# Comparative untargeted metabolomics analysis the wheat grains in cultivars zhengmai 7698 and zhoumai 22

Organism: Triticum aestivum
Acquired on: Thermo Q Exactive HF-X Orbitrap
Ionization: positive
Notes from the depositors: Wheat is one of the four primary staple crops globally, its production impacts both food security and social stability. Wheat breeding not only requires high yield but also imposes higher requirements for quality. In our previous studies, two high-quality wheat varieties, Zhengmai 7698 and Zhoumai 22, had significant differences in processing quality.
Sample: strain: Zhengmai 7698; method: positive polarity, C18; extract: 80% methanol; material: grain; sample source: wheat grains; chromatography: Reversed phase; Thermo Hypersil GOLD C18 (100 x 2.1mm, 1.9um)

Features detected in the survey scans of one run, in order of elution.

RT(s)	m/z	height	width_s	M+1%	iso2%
561	1278.9057	7.5e6	6	118	82
561	438.2200	4.7e6	13	-	-
561	148.1200	4.4e6	7	-	-
561	226.2168	4.0e6	6	-	-
561	411.3618	2.1e7	13	32	-
561	443.3343	1.4e7	14	-	-
561	615.4978	1.4e7	19	-	-
561	109.0650	1.2e7	10	-	-
561	292.2627	1.1e7	10	-	-
561	301.9686	5.4e6	2	-	-
561	196.2060	4.4e6	12	-	-
561	110.1048	4.1e6	9	-	-
561	126.0914	4.0e6	3	-	-
561	560.5495	3.6e6	4	-	-
562	348.2377	2.0e7	13	-	-
562	221.5855	1.4e7	9	-	-
562	153.1273	8.9e6	11	-	-
562	281.2846	8.5e6	4	-	-
562	336.2213	8.5e6	11	-	-
562	140.1069	6.6e6	12	-	-
562	211.1888	6.2e6	12	-	-
562	123.0805	4.9e6	11	-	-
562	857.5142	4.1e6	4	-	-
562	509.2869	3.9e6	4	-	-
562	468.3086	3.5e6	1	-	-
562	318.2102	1.9e7	11	-	-
562	125.0961	7.6e6	12	-	-
562	621.2379	6.6e6	6	-	-
562	195.1745	6.3e6	10	-	-
562	157.1417	5.0e6	9	-	-
562	235.2419	4.2e6	11	-	-
562	689.2254	4.1e6	4	-	-
562	302.2068	2.6e7	7	-	-
562	280.2291	1.2e7	8	-	-
562	433.2068	3.5e6	5	-	-
563	801.5400	1.0e7	17	51	-
563	380.1878	9.5e6	12	-	-
563	162.1358	4.5e6	11	-	-
563	339.2499	2.5e7	5	22	15
563	119.0857	1.8e7	2	-	-
